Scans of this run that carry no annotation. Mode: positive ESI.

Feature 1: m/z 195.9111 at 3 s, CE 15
  104.959 50
  106.881 30
  106.932 42
  118.992 74
  120.953 100
  124.103 36
  132.907 30
  136.931 38
  138.071 36
  140.019 35
  140.959 74
  145.893 60
  149.880 56
  156.973 28
  164.102 78
  165.026 58
  187.001 30
  189.102 100

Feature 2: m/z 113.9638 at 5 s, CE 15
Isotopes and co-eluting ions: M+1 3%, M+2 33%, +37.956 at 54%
  107.634 100

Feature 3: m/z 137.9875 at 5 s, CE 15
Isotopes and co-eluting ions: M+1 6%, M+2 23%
  114.474 100
  120.561 25

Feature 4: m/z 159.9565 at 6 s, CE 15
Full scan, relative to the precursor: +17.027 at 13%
  118.041 100
  133.063 50
  137.047 58

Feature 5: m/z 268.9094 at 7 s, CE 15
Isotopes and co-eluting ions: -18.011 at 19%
  109.974 35
  124.068 20
  132.904 100
  134.018 25
  134.897 30
  148.921 38
  148.926 40
  149.910 19
  150.910 41
  150.936 32
  155.855 31
  164.984 28
  168.924 24
  169.919 27
  173.917 34
  188.084 24
  191.930 66
  192.866 20
  195.114 28
  199.854 20
  201.092 28
  206.806 35
  209.901 61
  210.884 74
  212.041 20
  234.878 24
  234.959 27
  242.106 47
  267.245 28

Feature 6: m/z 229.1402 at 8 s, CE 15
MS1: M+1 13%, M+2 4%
  131.956 22
  132.905 100
  139.980 34
  141.939 30
  150.916 74
  151.912 23
  153.855 28
  166.930 27
  173.076 27
  173.931 76
  174.131 22
  176.930 16
  187.929 21
  192.927 32
  226.113 36
  229.139 86

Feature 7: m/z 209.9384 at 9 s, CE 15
  111.889 12
  113.949 20
  132.903 100
  132.969 13
  133.986 18
  134.891 14
  149.907 79
  150.916 52
  151.901 14
  152.024 27
  165.104 22
  191.939 27
  194.122 16

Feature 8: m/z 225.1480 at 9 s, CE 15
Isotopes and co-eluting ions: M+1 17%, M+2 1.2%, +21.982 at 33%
  105.069 18
  115.051 8
  124.963 6
  125.901 8
  130.067 7
  130.909 5
  132.903 46
  133.905 13
  133.912 13
  135.080 6
  143.086 11
  144.992 12
  147.914 9
  148.111 8
  149.059 9
  149.096 10
  149.907 100
  150.902 5
  150.915 19
  150.928 7
  153.054 5
  165.922 7
  166.069 7
  167.915 4
  167.920 9
  168.932 8
  169.928 10
  175.900 7
  177.092 13
  184.097 7
  187.056 22
  188.926 5
  189.167 9
  191.861 7
  220.008 10
  225.148 49

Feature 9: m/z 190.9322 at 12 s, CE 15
  115.967 76
  132.909 100
  133.908 52
  156.958 93
  162.134 66

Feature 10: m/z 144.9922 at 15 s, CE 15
  109.164 100
  110.094 55
  115.591 32
  120.286 57
  122.666 42
  127.411 24
  141.993 32

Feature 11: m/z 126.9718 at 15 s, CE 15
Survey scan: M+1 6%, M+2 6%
  118.559 100

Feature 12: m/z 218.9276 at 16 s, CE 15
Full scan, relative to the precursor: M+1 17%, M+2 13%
  109.063 85
  117.932 65
  118.922 71
  119.121 88
  121.063 44
  127.999 74
  128.061 56
  132.902 44
  133.907 44
  143.067 44
  145.935 74
  151.913 50
  151.922 71
  151.994 100
  176.065 56
  177.052 47
  203.082 44

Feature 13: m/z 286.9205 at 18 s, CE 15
  105.080 23
  115.052 17
  131.961 39
  144.103 15
  148.845 16
  149.907 20
  150.904 32
  150.938 16
  151.915 24
  155.063 34
  157.138 18
  166.933 63
  172.836 16
  174.869 23
  180.983 31
  184.945 26
  185.063 19
  191.926 17
  193.915 24
  195.973 37
  209.870 52
  209.875 100
  209.942 24
  210.876 18
  211.818 59
  211.875 21
  220.008 45
  226.081 16
  229.878 34
  233.859 25
  234.024 34
  245.896 39
  255.030 15
  261.810 18
  261.838 21
  285.079 16

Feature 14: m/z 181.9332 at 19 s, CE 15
  122.135 74
  123.039 91
  123.043 41
  124.052 52
  135.080 100
  141.073 100
  155.115 71
  170.068 54

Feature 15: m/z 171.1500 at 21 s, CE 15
  100.930 46
  101.940 61
  113.962 69
  114.974 100
  141.066 58
  168.083 44
  169.184 97

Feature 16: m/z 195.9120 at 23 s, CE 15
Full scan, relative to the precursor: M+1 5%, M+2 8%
  113.920 32
  124.843 22
  134.905 60
  137.151 68
  138.073 30
  154.073 25
  156.097 44
  161.113 22
  163.205 100
  167.077 27
  169.892 36
  172.869 24
  178.857 30
  189.189 43
  189.202 25
  191.174 30
  192.789 40

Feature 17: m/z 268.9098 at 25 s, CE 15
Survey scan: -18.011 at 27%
  127.956 28
  132.903 40
  134.901 21
  139.865 31
  140.874 26
  148.924 53
  149.903 73
  149.909 99
  151.012 46
  151.948 40
  162.964 46
  166.932 78
  174.893 66
  174.919 27
  184.861 28
  186.880 32
  190.908 88
  190.917 44
  192.874 50
  192.916 31
  202.064 38
  208.074 22
  208.883 31
  210.871 28
  210.883 100
  212.868 24
  213.887 24
  220.869 24
  235.147 35
  235.929 41

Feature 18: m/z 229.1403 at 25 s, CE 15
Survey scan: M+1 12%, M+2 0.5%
  112.046 20
  129.903 16
  132.888 19
  132.905 95
  133.902 39
  140.918 20
  150.912 94
  150.916 100
  151.901 18
  161.905 18
  168.926 29
  169.904 32
  190.098 18
  190.864 24
  192.103 16
  192.938 33
  197.042 18
  205.103 16
  205.913 28
  229.140 23

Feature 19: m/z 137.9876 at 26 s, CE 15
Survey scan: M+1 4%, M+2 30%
  100.955 50
  101.078 61
  101.905 100
  113.861 100

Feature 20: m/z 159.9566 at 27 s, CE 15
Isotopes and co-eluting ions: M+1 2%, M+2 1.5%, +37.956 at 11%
  106.063 43
  117.055 65
  138.968 100
  153.911 78

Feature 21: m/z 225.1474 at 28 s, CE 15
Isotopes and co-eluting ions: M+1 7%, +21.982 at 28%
  105.073 9
  109.099 10
  116.062 10
  123.014 19
  127.059 7
  128.910 9
  130.911 9
  131.084 13
  132.905 100
  133.062 16
  134.096 8
  141.088 18
  143.857 10
  149.908 77
  150.914 9
  153.912 11
  163.072 10
  167.913 8
  167.916 16
  168.918 11
  169.903 7
  177.091 8
  182.072 9
  183.121 9
  184.944 8
  189.935 12
  190.933 10
  192.907 7
  195.029 14
  208.943 16
  209.028 10
  210.123 26
  210.128 8
  210.938 9
  211.130 9
  225.150 41

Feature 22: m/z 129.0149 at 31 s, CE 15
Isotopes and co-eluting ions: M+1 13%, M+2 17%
  102.020 56
  124.957 100

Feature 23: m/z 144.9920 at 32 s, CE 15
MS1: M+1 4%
  101.020 100
  110.009 87
  129.015 85
  132.071 56

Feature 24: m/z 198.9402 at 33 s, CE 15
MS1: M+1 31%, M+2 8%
  100.974 27
  101.017 33
  108.963 100
  112.921 57
  114.908 41
  124.930 19
  125.938 17
  128.938 19
  130.052 22
  130.931 22
  137.007 22
  138.943 38
  140.915 59
  143.952 31
  144.910 18
  153.987 41
  158.927 16
  181.923 43
  182.961 30
  185.093 24

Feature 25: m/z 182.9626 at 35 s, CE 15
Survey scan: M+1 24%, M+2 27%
  100.959 31
  100.976 23
  101.037 20
  102.021 100
  116.986 26
  116.991 34
  117.894 26
  117.988 28
  126.972 89
  127.973 27
  128.012 24
  140.072 57
  140.919 22
  142.930 30
  144.989 28
  148.087 35
  154.074 35
  169.092 25

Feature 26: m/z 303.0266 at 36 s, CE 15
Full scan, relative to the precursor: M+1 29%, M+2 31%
  106.966 15
  108.962 34
  133.992 19
  135.970 17
  136.925 16
  140.972 26
  143.955 34
  150.976 17
  153.035 17
  153.985 48
  154.964 24
  156.966 40
  172.942 17
  174.075 16
  178.954 28
  179.953 18
  182.962 100
  183.045 20
  184.960 48
  185.057 17
  195.929 22
  196.929 17
  196.987 23
  197.988 20
  202.088 15
  216.005 24
  219.986 17
  222.029 19
  224.940 31
  235.963 17
  240.920 37
  242.912 23
  245.871 17
  256.928 21
  267.048 31
  282.898 25

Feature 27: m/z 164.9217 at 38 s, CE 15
  100.106 37
  100.989 39
  102.077 80
  105.102 25
  106.143 26
  107.978 35
  108.037 46
  108.072 22
  108.957 55
  109.975 39
  115.036 39
  118.054 58
  118.962 61
  119.018 30
  119.956 100
  122.132 38
  125.030 67
  130.175 50
  135.980 24
  138.848 47
  139.172 54
  140.985 22
  142.081 26
  143.866 22
  145.959 46
  150.169 62
  150.968 29
  151.051 38
  152.188 32
  156.067 32
  158.816 26
  159.193 99
  160.123 42
  161.056 24
  162.020 33
  162.825 30

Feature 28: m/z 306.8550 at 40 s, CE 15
  106.977 36
  108.047 39
  108.144 27
  109.946 29
  118.053 34
  124.006 61
  132.985 43
  134.021 27
  144.055 30
  144.988 48
  157.819 68
  160.128 41
  164.106 38
  164.924 73
  164.931 100
  175.160 50
  180.107 43
  180.908 36
  182.092 86
  182.892 57
  184.080 41
  186.910 62
  187.097 43
  189.006 48
  190.046 46
  192.076 41
  202.883 34
  203.794 35
  208.095 34
  219.942 41
  221.019 36
  239.085 100
  255.013 52
  258.098 54
  264.057 34
  289.885 46

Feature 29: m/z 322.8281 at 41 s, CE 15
  100.020 36
  115.909 64
  136.049 45
  139.034 36
  141.983 35
  152.014 59
  164.931 86
  173.028 76
  192.037 43
  232.758 38
  234.071 38
  263.996 100
  274.960 43
  280.126 45
  287.359 36

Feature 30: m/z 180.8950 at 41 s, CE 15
  110.062 100
  114.092 59
  137.035 89

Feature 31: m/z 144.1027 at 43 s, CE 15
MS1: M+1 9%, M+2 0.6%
  102.055 2
  144.102 100

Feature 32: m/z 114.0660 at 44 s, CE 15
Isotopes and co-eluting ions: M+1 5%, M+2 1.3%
  100.577 13
  114.067 100

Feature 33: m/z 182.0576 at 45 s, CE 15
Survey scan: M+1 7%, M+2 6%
  102.034 34
  107.071 32
  117.057 34
  120.042 45
  122.095 63
  151.044 100
  168.104 68

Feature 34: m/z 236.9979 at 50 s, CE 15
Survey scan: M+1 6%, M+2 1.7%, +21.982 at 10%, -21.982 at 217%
  100.025 32
  103.052 27
  104.111 31
  109.085 26
  110.069 39
  112.916 36
  118.065 27
  121.053 24
  124.051 56
  125.953 30
  126.091 66
  129.011 24
  135.041 68
  146.060 100
  148.111 24
  149.021 28
  149.043 32
  150.050 28
  155.947 35
  161.051 38
  165.061 73
  166.076 77
  168.101 62
  179.083 88
  180.086 51
  190.142 26
  192.104 70
  193.130 78
  194.085 39
  194.115 26
  196.096 81
  201.050 23
  205.046 62
  208.141 41
  219.229 31
  225.916 30

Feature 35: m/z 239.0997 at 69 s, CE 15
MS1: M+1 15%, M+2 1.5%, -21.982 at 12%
  109.039 5
  109.076 5
  110.033 22
  120.042 6
  122.034 8
  123.041 6
  124.076 5
  126.096 6
  128.107 14
  133.048 7
  136.085 7
  140.922 6
  142.067 6
  144.104 14
  146.100 8
  151.085 14
  152.071 7
  153.073 7
  162.120 6
  164.055 10
  165.065 33
  166.074 8
  168.088 11
  168.102 34
  178.070 7
  178.075 14
  178.098 6
  179.083 15
  180.087 12
  193.096 9
  193.136 10
  195.115 5
  196.098 100
  197.100 13
  210.168 5
  239.098 6

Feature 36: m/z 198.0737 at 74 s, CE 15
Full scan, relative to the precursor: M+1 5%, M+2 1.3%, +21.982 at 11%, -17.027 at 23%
  114.958 65
  115.958 37
  121.065 40
  123.049 33
  125.023 94
  131.959 42
  135.090 40
  136.034 100
  156.061 38
  161.135 67
  181.095 56

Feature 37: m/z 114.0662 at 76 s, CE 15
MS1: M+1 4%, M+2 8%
  114.064 100

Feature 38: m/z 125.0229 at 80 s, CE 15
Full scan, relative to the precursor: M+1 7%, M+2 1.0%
  110.518 100
  113.022 74
  123.145 83

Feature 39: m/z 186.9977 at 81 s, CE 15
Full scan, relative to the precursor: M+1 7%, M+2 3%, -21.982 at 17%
  108.957 76
  115.056 50
  116.046 77
  119.021 100
  124.966 70
  145.074 53
  150.968 83
  159.032 67
  159.115 70
  173.078 93

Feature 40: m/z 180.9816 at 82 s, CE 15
  106.066 58
  117.043 42
  118.073 45
  121.099 47
  122.025 82
  132.041 39
  134.093 74
  135.088 87
  136.072 68
  136.080 50
  136.111 68
  141.058 50
  146.086 39
  147.070 92
  148.039 76
  154.076 39
  163.036 50
  163.062 76
  166.059 100
  167.045 37
  170.081 42

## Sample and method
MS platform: Waters SYNAPT G2-S
